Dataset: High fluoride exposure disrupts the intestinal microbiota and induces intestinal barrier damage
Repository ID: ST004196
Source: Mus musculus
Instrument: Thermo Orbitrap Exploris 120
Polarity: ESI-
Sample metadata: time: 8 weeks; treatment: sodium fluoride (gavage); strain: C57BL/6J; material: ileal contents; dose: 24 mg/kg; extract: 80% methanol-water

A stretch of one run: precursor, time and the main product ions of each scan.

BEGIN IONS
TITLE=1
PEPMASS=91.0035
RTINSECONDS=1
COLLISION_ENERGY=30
44.998 100
END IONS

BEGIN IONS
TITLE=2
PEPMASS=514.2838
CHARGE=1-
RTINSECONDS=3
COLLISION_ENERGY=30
514.283 100
57.144 4
END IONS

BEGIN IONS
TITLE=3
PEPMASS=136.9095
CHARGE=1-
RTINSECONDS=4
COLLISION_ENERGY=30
92.920 100
93.034 26
90.904 7
104.007 4
END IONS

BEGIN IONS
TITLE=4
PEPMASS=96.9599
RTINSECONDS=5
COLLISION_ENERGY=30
96.960 100
78.959 27
END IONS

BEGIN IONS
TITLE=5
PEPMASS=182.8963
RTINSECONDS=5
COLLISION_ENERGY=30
138.907 100
94.917 89
49.215 8
50.818 8
154.727 7
END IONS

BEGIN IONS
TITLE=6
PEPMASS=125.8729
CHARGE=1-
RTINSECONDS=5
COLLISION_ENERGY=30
125.873 100
41.999 8
41.014 5
46.899 4
END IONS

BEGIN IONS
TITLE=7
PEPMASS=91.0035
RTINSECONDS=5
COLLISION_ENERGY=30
44.998 100
END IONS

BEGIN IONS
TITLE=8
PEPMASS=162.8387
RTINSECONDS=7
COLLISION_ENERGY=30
162.839 100
91.055 2
59.014 2
119.050 2
73.030 1
END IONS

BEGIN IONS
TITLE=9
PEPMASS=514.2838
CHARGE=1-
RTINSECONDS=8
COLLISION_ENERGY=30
514.283 100
57.144 4
END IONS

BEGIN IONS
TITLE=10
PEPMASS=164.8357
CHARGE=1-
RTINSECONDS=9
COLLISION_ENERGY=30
164.836 100
147.044 16
90.003 3
72.095 3
103.083 3
119.050 3
44.029 3
45.025 3
END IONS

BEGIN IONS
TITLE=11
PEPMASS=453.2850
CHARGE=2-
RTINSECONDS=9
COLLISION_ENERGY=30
407.279 100
217.860 25
263.866 16
408.284 6
235.872 6
219.876 6
730.918 5
669.184 4
218.376 4
END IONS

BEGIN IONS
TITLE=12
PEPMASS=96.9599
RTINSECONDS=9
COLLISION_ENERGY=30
96.960 100
78.959 25
65.050 2
53.019 2
END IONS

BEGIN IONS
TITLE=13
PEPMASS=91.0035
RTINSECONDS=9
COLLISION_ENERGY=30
44.998 100
END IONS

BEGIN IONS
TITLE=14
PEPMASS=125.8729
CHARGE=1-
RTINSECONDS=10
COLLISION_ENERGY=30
125.873 100
41.999 13
END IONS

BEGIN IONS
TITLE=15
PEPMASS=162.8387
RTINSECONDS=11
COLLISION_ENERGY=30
162.839 100
119.050 2
91.055 1
59.014 1
44.998 1
END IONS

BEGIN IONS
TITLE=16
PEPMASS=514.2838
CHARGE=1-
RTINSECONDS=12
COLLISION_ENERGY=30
514.283 100
465.182 1
372.251 1
123.119 1
352.724 1
END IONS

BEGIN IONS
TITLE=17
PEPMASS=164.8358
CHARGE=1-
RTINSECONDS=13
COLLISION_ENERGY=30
164.836 100
147.045 15
147.058 4
120.915 4
102.962 3
133.927 3
END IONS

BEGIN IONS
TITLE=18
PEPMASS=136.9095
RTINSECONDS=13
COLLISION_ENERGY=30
92.920 100
93.034 23
136.910 6
90.904 3
END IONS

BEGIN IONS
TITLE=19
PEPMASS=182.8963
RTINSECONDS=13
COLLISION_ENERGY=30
138.907 100
94.917 80
144.597 9
42.493 8
44.242 8
END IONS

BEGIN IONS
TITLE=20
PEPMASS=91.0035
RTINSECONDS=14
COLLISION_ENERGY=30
44.998 100
END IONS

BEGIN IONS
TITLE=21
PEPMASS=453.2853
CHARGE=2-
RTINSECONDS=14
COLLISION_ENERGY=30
407.279 100
217.860 20
263.866 18
235.871 9
307.857 5
199.136 5
318.378 4
634.895 4
487.939 4
408.288 4
96.155 4
148.102 4
216.940 4
END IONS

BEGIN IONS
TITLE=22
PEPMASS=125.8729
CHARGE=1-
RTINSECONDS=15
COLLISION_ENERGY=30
125.873 100
41.998 11
81.035 6
END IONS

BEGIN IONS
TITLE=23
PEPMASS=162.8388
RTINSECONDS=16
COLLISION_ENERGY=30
162.839 100
59.014 3
119.049 2
91.056 2
86.033 1
125.873 1
53.991 1
END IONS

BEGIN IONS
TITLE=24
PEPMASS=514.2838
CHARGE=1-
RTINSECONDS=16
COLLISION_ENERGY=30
514.283 100
57.144 4
END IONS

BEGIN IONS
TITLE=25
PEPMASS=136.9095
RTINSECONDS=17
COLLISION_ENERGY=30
92.920 100
93.034 23
90.904 5
END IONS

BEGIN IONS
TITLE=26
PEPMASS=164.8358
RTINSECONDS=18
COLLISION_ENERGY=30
164.836 100
147.044 13
52.060 3
END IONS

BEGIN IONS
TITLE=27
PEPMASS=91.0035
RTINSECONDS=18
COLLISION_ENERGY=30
44.998 100
END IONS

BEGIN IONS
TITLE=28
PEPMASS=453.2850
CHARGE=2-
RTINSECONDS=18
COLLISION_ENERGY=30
407.279 100
217.861 24
263.866 21
227.297 6
830.551 5
159.927 4
END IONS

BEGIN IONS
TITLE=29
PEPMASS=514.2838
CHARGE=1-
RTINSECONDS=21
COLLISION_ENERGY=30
514.283 100
57.144 4
84.672 1
111.238 1
223.951 1
472.294 1
64.701 1
79.315 1
END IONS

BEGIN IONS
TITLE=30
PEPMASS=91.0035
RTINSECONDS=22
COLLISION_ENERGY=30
44.998 100
END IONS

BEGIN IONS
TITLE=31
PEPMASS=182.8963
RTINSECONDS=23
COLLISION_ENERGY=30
138.907 100
94.917 89
42.294 10
71.524 9
121.579 9
93.641 8
END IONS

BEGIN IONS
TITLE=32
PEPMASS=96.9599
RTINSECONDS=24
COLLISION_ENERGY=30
96.960 100
78.959 30
END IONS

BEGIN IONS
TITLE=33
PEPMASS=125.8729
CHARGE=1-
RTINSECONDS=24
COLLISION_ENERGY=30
125.873 100
41.998 8
66.912 5
75.040 5
END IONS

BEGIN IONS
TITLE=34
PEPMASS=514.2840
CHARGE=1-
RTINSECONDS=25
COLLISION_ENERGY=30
514.283 100
57.144 4
END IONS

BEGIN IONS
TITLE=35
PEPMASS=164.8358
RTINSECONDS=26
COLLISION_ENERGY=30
164.836 100
147.045 13
119.050 3
43.938 2
END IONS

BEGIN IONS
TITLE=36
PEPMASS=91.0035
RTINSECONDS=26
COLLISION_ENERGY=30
44.998 100
END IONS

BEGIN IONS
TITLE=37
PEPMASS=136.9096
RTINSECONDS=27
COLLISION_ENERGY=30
92.920 100
93.034 22
136.909 5
END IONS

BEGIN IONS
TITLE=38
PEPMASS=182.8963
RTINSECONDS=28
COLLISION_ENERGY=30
138.907 100
94.917 88
51.296 9
46.392 8
124.720 7
62.124 7
126.948 7
END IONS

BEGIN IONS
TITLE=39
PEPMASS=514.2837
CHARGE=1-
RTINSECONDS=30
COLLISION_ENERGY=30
514.283 100
57.144 4
158.978 2
69.362 2
154.884 2
176.668 2
84.388 1
94.599 1
100.809 1
END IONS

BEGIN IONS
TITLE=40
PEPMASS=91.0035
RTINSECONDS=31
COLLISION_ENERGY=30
44.998 100
END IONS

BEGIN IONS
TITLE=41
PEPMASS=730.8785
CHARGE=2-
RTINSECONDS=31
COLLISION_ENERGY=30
272.958 100
274.957 37
273.960 31
158.978 29
386.938 22
388.937 18
387.939 10
502.917 10
500.918 7
501.920 6
159.980 4
160.975 3
END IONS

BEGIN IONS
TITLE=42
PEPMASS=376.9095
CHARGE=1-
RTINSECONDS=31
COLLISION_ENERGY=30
148.950 100
262.930 41
END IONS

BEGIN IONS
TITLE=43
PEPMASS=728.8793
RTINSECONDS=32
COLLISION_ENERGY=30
272.958 100
158.978 24
386.938 18
273.959 9
500.919 3
END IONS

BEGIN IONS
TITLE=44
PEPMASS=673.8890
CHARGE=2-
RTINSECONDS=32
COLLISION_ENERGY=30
272.958 100
158.978 74
273.960 35
274.956 28
386.939 15
159.979 11
388.938 11
174.956 10
502.919 9
288.936 7
387.941 7
500.920 7
160.977 6
501.920 5
503.915 4
275.958 4
244.963 3
END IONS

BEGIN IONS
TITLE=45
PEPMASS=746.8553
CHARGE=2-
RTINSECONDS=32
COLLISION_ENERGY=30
288.936 100
272.958 100
402.916 62
158.978 47
274.957 44
273.959 34
404.914 32
403.917 21
289.938 20
174.956 16
290.934 16
516.896 14
386.941 12
518.897 11
304.914 9
159.980 8
418.893 7
388.936 7
160.977 7
387.940 7
288.895 5
517.894 4
532.880 4
END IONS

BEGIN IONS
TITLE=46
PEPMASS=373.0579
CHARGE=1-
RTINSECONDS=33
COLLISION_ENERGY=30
158.978 100
259.078 48
130.983 21
231.083 10
114.988 5
END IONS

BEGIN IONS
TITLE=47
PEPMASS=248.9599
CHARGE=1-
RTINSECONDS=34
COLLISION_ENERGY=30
112.985 100
END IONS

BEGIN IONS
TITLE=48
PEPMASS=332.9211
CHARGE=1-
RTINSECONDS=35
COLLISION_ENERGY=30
112.985 100
END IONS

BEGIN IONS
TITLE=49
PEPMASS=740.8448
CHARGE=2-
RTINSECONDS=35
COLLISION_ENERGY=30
248.960 100
316.947 39
180.973 35
384.934 5
END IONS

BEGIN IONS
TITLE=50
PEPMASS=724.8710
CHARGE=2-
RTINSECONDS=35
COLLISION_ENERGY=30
248.960 100
316.947 36
180.973 35
384.934 4
END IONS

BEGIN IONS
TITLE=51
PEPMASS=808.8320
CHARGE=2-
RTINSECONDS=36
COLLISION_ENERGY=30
248.960 100
316.947 47
180.973 26
172.023 14
384.932 11
191.995 7
307.993 5
312.018 4
241.091 4
154.063 4
231.061 3
213.049 3
356.989 3
240.010 3
213.088 3
END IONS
